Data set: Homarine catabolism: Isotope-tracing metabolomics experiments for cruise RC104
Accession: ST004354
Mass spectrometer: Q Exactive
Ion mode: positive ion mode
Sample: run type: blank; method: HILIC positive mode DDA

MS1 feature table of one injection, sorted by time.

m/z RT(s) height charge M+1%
152.0704 453 1.1e4 - -
160.9012 456 5.9e3 - -
290.0342 456 5.2e3 - -
160.0967 459 6.8e3 - -
132.0767 459 5.3e3 - -
120.1020 461 1.4e4 - -
86.0843 462 6.6e3 - -
223.0362 462 5.9e3 - -
172.1806 462 5.7e3 - -
106.9718 464 1.3e4 - -
342.1906 464 5.4e3 - -
187.9446 465 8.8e3 - -
172.1096 465 6.6e3 - -
192.0616 467 1.4e4 - -
356.1909 467 1.2e4 - -
291.0681 467 8.6e3 - -
205.0082 468 1.0e4 - -
136.9461 468 8.6e3 - -
164.9812 468 7.5e3 - -
174.0136 468 5.3e3 - -
130.0499 470 2.5e4 - -
191.1388 470 7.0e3 - -
202.2164 470 5.5e3 - -
86.0969 471 1.9e4 - -
233.0380 471 1.2e4 - -
317.0776 471 9.2e3 - -
275.0984 471 8.0e3 - -
103.0506 471 6.0e3 - -
146.0810 473 2.0e4 - -
213.0942 473 1.2e4 - -
141.1384 473 1.1e4 - -
167.0126 473 1.0e4 - -
111.0443 473 9.1e3 - -
115.0602 473 9.1e3 - -
95.5459 473 7.5e3 - -
292.9078 473 7.1e3 - -
117.7551 473 6.3e3 - -
272.1423 473 6.2e3 - -
100.0509 473 5.7e3 - -
166.9800 473 5.7e3 - -
128.0706 474 1.6e4 - -
206.0248 474 1.5e4 - -
95.0494 474 1.1e4 - -
171.0277 474 7.1e3 - -
217.1068 474 5.5e3 - -
133.1052 474 5.4e3 - -
162.9289 475 1.1e4 - -
204.1228 475 1.0e4 - -
101.0793 475 5.9e3 - -
79.9903 475 5.3e3 - -
118.1097 475 5.2e3 - -
178.1297 477 2.6e4 - -
158.9859 478 2.6e4 - -
168.0253 478 2.6e4 - -
158.1538 478 2.4e4 - -
148.9932 478 2.2e4 - -
104.1073 478 1.5e4 - -
102.0665 478 1.4e4 - -
352.2590 478 1.3e4 - -
270.1477 478 1.3e4 - -
131.1178 478 1.2e4 - -
226.2104 478 1.1e4 - -
153.0505 478 1.1e4 - -
89.0350 478 9.8e3 - -
170.1286 478 9.7e3 - -
145.0970 478 8.7e3 - -
196.0802 478 8.5e3 - -
232.9629 478 8.5e3 - -
182.1902 478 8.4e3 - -
245.1493 478 8.1e3 - -
156.1494 478 8.1e3 - -
244.1904 478 7.7e3 - -
428.2748 478 7.4e3 - -
123.0488 478 7.4e3 - -
242.1576 478 7.0e3 - -
211.1691 478 6.4e3 - -
162.1115 478 6.3e3 - -
189.1232 478 6.1e3 - -
251.2225 478 5.9e3 - -
273.1263 478 5.5e3 - -
358.2330 478 5.4e3 - -
319.0417 478 5.3e3 - -
299.9424 480 6.5e3 - -
165.0302 480 6.3e3 - -
123.0553 480 5.3e3 - -
257.1526 481 2.6e4 - -
141.0657 481 1.6e4 - -
128.0706 481 1.2e4 - -
83.0559 481 9.7e3 - -
90.0666 481 7.9e3 - -
124.0952 481 6.8e3 - -
328.9773 481 5.4e3 - -
82.0142 483 2.5e4 - -
166.1072 483 2.4e4 - -
82.8654 483 5.3e3 - -
246.2425 483 5.2e3 - -
197.1282 484 6.1e3 - -
188.9414 486 9.8e3 - -
122.9699 486 9.0e3 - -
420.3311 486 6.6e3 - -
